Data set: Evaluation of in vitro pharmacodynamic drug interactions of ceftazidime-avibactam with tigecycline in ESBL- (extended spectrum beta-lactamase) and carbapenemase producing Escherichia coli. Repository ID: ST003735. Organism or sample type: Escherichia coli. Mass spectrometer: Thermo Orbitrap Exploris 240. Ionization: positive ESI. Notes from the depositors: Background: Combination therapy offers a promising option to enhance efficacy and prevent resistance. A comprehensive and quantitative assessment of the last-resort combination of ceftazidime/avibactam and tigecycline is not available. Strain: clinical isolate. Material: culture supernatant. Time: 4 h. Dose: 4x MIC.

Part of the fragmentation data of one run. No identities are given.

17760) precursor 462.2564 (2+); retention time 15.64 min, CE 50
709.5541 [15] 417.1169 [14] 248.2686 [13] 229.6755 [13] 228.4107 [100] 195.9769 [17] 194.6889 [14] 127.0869 [15]

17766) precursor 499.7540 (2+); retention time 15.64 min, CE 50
972.5326 [4] 602.5952 [4] 228.4176 [100] 133.1247 [4]

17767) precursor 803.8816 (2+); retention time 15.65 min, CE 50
1563.0002 [8] 1493.1398 [8] 803.8754 [15] 386.8474 [7] 228.4176 [100]

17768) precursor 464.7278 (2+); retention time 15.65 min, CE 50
345.8260 [50] 228.4257 [100] 228.4012 [54]

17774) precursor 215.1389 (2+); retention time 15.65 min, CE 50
228.4030 [5] 215.1392 [5] 70.0651 [100]

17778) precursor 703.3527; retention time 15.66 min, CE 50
195.0736 [50] 155.0820 [57] 127.0860 [57] 112.0868 [51] 94.8645 [56] 86.0599 [76] 84.0442 [100]

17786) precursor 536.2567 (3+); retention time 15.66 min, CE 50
1142.3105 [18] 534.6044 [15] 500.9492 [17] 263.8979 [16] 262.5387 [14] 228.4175 [100] 227.1123 [16] 181.1246 [16]

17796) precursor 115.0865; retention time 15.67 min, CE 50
115.0864 [10] 97.0758 [3] 70.0650 [100]

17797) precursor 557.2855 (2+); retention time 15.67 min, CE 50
535.7928 [23] 472.9155 [23] 228.4333 [96] 228.4005 [100] 210.6389 [23] 187.1078 [31] 151.5119 [25] 148.0141 [25] 129.1022 [33] 127.0860 [27]

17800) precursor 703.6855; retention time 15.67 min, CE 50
472.9021 [46] 429.2173 [42] 238.0270 [41] 173.9225 [39] 115.0870 [55] 86.0601 [100] 84.0446 [60]

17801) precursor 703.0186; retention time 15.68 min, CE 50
228.4334 [90] 228.4016 [100] 127.0863 [28] 110.4939 [21] 86.0595 [18] 79.0280 [17]

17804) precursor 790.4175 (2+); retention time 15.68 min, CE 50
790.4161 [23] 384.3114 [14] 339.7875 [16] 228.5327 [17] 228.4719 [17] 228.4169 [100] 228.3608 [24] 164.5459 [13]

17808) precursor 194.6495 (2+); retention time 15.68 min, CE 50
129.1022 [6] 86.0963 [17] 84.0807 [100] 69.0698 [8]

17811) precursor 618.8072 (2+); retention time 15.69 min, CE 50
1023.5047 [22] 976.4168 [22] 867.9231 [20] 618.8109 [78] 399.2379 [16] 291.6257 [19] 270.4452 [18] 245.1102 [19] 244.1281 [24] 228.4183 [100] 197.1034 [32]

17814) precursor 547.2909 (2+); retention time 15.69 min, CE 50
609.3125 [52] 302.4691 [28] 228.4235 [100] 205.7670 [25] 132.0531 [26] 129.1026 [38] 120.9675 [23]

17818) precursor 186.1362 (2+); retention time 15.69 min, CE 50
129.1024 [4] 86.0964 [12] 85.0839 [8] 84.0807 [100] 69.0698 [6] 56.0493 [4]

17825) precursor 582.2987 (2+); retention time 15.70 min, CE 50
961.4843 [8] 951.4642 [6] 950.4717 [24] 683.3491 [13] 651.3220 [8] 623.3181 [7] 582.2992 [100] 390.7039 [11] 268.1313 [8] 228.4139 [14] 214.1297 [8] 197.1032 [35] 175.1190 [13] 171.0768 [24] 158.0924 [7] 155.0820 [11] 143.0816 [11] 127.0864 [20]

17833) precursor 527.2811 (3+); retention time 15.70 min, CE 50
1153.3984 [7] 1083.5127 [7] 953.5855 [6] 818.3256 [6] 411.7529 [7] 335.2632 [7] 228.4384 [36] 228.4062 [100] 184.4047 [7]

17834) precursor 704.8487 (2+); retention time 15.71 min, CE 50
1272.0046 [16] 824.4540 [13] 704.8523 [61] 266.1357 [15] 255.9813 [14] 230.3042 [13] 228.4356 [76] 228.4029 [100] 187.1079 [13]

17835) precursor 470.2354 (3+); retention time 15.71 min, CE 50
977.9061 [16] 773.0803 [15] 640.7064 [16] 631.7684 [16] 627.7650 [18] 527.3798 [14] 228.4171 [100]

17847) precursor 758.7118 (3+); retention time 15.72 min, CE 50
911.9612 [16] 351.6419 [14] 323.2452 [11] 317.4799 [13] 264.0272 [13] 228.4337 [96] 228.4013 [100] 194.9564 [12] 171.0765 [13]

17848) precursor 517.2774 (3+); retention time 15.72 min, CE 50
1208.3990 [13] 1029.2195 [13] 551.4346 [13] 319.3742 [14] 228.4176 [100]

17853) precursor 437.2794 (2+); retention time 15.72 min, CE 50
435.7022 [16] 392.6226 [17] 384.1054 [17] 228.4185 [100] 151.3936 [16] 129.1023 [30] 117.4576 [15] 94.3209 [15]

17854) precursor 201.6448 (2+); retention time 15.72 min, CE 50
273.9087 [10] 228.4182 [62] 175.1182 [10] 157.1083 [12] 129.1030 [12] 114.5945 [13] 112.0869 [13] 84.0807 [100] 72.0809 [31] 70.0650 [55] 66.7858 [9] 58.5863 [11] 53.3865 [10]

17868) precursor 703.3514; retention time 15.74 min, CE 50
228.4372 [30] 228.4065 [100] 212.2716 [22] 107.6529 [18]

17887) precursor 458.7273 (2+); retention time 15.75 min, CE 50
432.2271 [54] 228.4195 [95] 221.9308 [39] 129.1023 [100] 108.6751 [46] 102.0551 [69]

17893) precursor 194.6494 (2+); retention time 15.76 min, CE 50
129.1022 [7] 86.0963 [19] 84.0807 [100] 69.0698 [7] 56.0493 [4]

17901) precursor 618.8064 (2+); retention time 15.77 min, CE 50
951.6633 [18] 618.8101 [39] 514.5797 [15] 304.5271 [14] 228.4077 [100] 197.1042 [25]

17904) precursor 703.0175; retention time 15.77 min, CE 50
228.4153 [100] 226.5337 [21] 125.0304 [22] 98.4965 [22] 86.0601 [29]

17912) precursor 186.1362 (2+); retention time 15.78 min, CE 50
228.4341 [4] 228.4018 [5] 129.1022 [4] 86.0964 [11] 84.0807 [100] 69.0698 [7] 56.0494 [4]

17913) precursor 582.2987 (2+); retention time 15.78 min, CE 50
961.5118 [7] 950.4622 [23] 683.3482 [17] 651.3224 [12] 582.2993 [100] 497.2568 [9] 390.7057 [12] 356.1985 [11] 228.4403 [8] 228.4129 [21] 214.1295 [7] 197.1033 [30] 175.1194 [13] 171.0769 [21] 155.0819 [10] 143.0816 [20] 138.0671 [8] 127.0870 [17]

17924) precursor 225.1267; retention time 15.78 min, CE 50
225.1248 [37] 168.0693 [84] 161.1833 [26] 86.0965 [78] 84.0444 [90] 58.0651 [100] 54.9534 [27]

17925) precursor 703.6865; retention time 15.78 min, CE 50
318.8279 [68] 309.0858 [69] 99.9832 [61] 86.0597 [100]

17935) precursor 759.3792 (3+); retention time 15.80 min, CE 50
2112.8372 [7] 2053.9336 [6] 912.4542 [6] 367.2554 [5] 240.7689 [6] 228.4245 [100] 228.3931 [13] 228.0638 [5]

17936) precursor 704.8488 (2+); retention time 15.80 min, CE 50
704.8520 [34] 554.5976 [11] 337.6409 [14] 228.4387 [26] 228.4073 [100] 210.3661 [12] 173.6725 [10]

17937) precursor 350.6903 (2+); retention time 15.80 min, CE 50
502.7723 [11] 373.6421 [9] 228.4382 [31] 228.4063 [100] 84.0809 [19] 81.5419 [9] 74.1623 [9]

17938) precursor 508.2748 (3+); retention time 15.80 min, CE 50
1384.6583 [8] 689.4235 [8] 626.3365 [9] 233.0369 [7] 228.4403 [27] 228.4080 [100] 162.3222 [9]

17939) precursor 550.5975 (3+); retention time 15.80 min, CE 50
1575.1827 [24] 258.1279 [17] 235.8785 [18] 228.4292 [100] 228.3984 [28]

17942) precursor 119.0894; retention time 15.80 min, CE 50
103.0543 [65] 95.1319 [53] 85.8861 [46] 73.0841 [100] 72.0801 [51] 65.9431 [47]

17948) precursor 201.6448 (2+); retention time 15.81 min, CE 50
297.3963 [10] 228.4174 [62] 219.4317 [8] 175.1181 [9] 136.5613 [9] 130.0862 [14] 129.1030 [10] 121.9538 [7] 119.7376 [7] 112.0868 [13] 84.0807 [100] 82.3822 [10] 72.0807 [37] 70.0650 [64] 55.0543 [9] 52.0274 [7] 51.2440 [8]

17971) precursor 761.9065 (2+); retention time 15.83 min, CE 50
1267.0649 [17] 937.3354 [17] 761.9072 [36] 533.7921 [16] 376.5790 [14] 228.4180 [100]

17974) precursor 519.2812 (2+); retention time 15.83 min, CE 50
718.6046 [16] 552.2914 [28] 228.4093 [100] 172.8923 [16] 129.1024 [21] 120.4407 [14]

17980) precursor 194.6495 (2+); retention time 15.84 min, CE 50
228.4286 [10] 129.1025 [10] 121.0485 [5] 86.0965 [14] 84.0807 [100] 69.0697 [6] 66.3827 [5] 65.9533 [5]

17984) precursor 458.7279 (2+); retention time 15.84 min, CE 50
576.7054 [22] 386.3835 [27] 228.4177 [100] 228.0791 [23] 175.1182 [23] 129.1025 [57] 125.6308 [23] 102.0546 [24]

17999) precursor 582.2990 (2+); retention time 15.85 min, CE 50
875.5566 [26] 769.4052 [25] 671.9082 [24] 582.3032 [87] 228.4141 [100] 197.1042 [37] 167.0158 [21] 143.0815 [33] 127.0863 [21]

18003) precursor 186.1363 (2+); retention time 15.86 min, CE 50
358.6326 [6] 228.4415 [9] 228.4129 [29] 129.1022 [9] 86.0964 [8] 84.0807 [100] 66.7407 [6]

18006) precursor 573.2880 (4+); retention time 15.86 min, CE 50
1788.4977 [26] 1528.6017 [23] 602.7202 [19] 601.8677 [22] 228.4179 [100]

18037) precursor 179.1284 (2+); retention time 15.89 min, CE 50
228.4184 [6] 147.1130 [11] 130.0862 [12] 129.1021 [5] 84.0807 [100] 72.0807 [17] 56.0494 [4] 55.0544 [3]

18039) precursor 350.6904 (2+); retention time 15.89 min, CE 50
583.5590 [15] 535.6141 [15] 475.2108 [16] 366.5375 [15] 329.1583 [19] 265.4966 [17] 228.4178 [100] 123.9185 [14] 96.3962 [14] 92.4492 [14] 89.3424 [14] 84.0810 [15]

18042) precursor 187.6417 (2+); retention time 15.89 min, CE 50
228.4298 [29] 228.3976 [12] 147.1133 [10] 130.0861 [15] 129.1021 [9] 85.0843 [8] 84.0807 [100] 72.0808 [15] 56.0496 [4]

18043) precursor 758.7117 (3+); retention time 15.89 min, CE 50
988.9715 [16] 911.9396 [20] 903.1160 [17] 228.4290 [100] 228.3984 [32] 203.0309 [14]

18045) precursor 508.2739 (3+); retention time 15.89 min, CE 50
700.5731 [7] 685.2823 [9] 644.9567 [7] 542.5757 [8] 490.8962 [8] 473.3965 [7] 440.4559 [8] 271.9836 [8] 228.4127 [100]

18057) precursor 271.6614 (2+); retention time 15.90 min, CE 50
358.7057 [6] 310.3626 [6] 306.3134 [6] 228.4361 [24] 228.4039 [43] 179.6440 [6] 127.0871 [7] 115.0856 [6] 109.1408 [6] 76.3941 [6] 70.0651 [100]

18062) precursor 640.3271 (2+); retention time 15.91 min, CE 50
1146.9713 [7] 901.0152 [6] 640.3331 [9] 635.6592 [5] 383.4530 [6] 228.4174 [100] 183.0537 [7]

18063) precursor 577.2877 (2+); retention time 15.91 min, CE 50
1075.5428 [8] 855.7231 [7] 755.3843 [8] 628.9490 [8] 577.2832 [11] 228.4423 [8] 228.4175 [100] 171.0779 [8] 169.9588 [7]

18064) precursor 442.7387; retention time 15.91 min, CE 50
238.0856 [29] 156.0769 [46] 129.1024 [44] 126.0201 [26] 110.0716 [66] 84.0810 [100] 84.0449 [27] 70.0652 [77] 60.0167 [26]

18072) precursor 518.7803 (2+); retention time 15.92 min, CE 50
832.3823 [17] 552.2908 [27] 228.4329 [100] 228.4007 [68] 169.0334 [16] 129.1023 [35] 108.6609 [16]

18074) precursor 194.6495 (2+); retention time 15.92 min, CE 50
301.3053 [11] 228.4320 [100] 228.3993 [62] 122.2735 [11] 94.9881 [11] 84.0808 [40] 70.0653 [23] 52.5070 [10] 51.9248 [10]

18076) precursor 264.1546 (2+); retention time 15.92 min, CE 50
322.1676 [8] 285.3513 [9] 249.1359 [11] 231.1244 [9] 228.4177 [100] 194.7069 [9] 151.8901 [9] 133.5167 [8] 110.0714 [40] 102.0548 [18] 86.0964 [48] 84.0807 [65] 84.0442 [39] 71.0686 [14] 70.0652 [35]

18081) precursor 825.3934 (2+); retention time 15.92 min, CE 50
995.7151 [7] 435.3626 [7] 307.6814 [5] 228.4175 [100] 194.7505 [6]

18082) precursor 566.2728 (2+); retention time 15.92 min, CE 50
228.4285 [100] 228.3767 [40] 186.1235 [20] 129.1026 [31]

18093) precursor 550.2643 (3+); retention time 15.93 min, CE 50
528.7174 [17] 228.4175 [100] 190.9956 [14]

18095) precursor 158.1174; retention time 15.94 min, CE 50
158.1181 [34] 112.1120 [100] 84.0442 [14] 56.0492 [12] 49.9030 [12]

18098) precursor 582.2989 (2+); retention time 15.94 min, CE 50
1147.8477 [52] 363.2352 [46] 362.1170 [42] 308.7359 [45] 271.9650 [43] 228.4327 [90] 228.4034 [100]

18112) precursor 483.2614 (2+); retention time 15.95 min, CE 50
940.6857 [7] 842.7062 [7] 481.2500 [14] 371.4716 [7] 228.4174 [100] 153.0345 [6] 129.1034 [10]

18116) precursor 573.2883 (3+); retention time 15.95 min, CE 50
1593.9081 [7] 1577.2850 [6] 1122.0905 [6] 1089.9893 [6] 557.2927 [7] 399.8026 [6] 304.8146 [6] 263.3686 [5] 228.4397 [25] 228.4074 [100] 193.6139 [5]

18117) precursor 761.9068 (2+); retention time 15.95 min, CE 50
1164.4479 [14] 1030.3564 [14] 761.9032 [24] 444.3717 [14] 228.4631 [24] 228.4157 [100] 228.3490 [20] 223.3826 [12] 164.4905 [13]

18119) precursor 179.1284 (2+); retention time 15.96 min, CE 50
147.1129 [11] 130.0862 [12] 129.1021 [6] 84.0807 [100] 72.0807 [16] 56.0494 [4] 55.0542 [3]

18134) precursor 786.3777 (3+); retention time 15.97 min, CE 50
950.9727 [18] 934.7293 [19] 228.4893 [20] 228.4314 [100] 228.3810 [50] 228.3296 [18] 228.2792 [20] 199.0487 [16]

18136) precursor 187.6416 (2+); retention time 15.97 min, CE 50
147.1129 [12] 130.0862 [14] 129.1024 [8] 84.0807 [100] 72.0807 [15] 67.0541 [4]

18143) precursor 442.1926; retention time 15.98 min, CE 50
253.9857 [43] 156.0769 [67] 154.9170 [42] 110.0710 [82] 84.9809 [41] 84.0807 [100]

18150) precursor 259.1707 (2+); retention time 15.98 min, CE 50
228.4110 [7] 148.0613 [3] 130.0495 [4] 129.1022 [14] 102.0550 [5] 86.0963 [19] 85.0842 [10] 84.0807 [100] 84.0444 [11] 56.0495 [4]

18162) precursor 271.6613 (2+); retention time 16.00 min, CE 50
458.4222 [10] 228.4118 [71] 175.1188 [13] 143.5169 [10] 112.6372 [11] 94.0200 [11] 70.0649 [100] 58.5422 [10]

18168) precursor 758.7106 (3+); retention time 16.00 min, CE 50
1686.7010 [33] 1622.4449 [32] 1197.5129 [39] 988.4809 [52] 811.2852 [28] 666.1019 [28] 228.4099 [100]
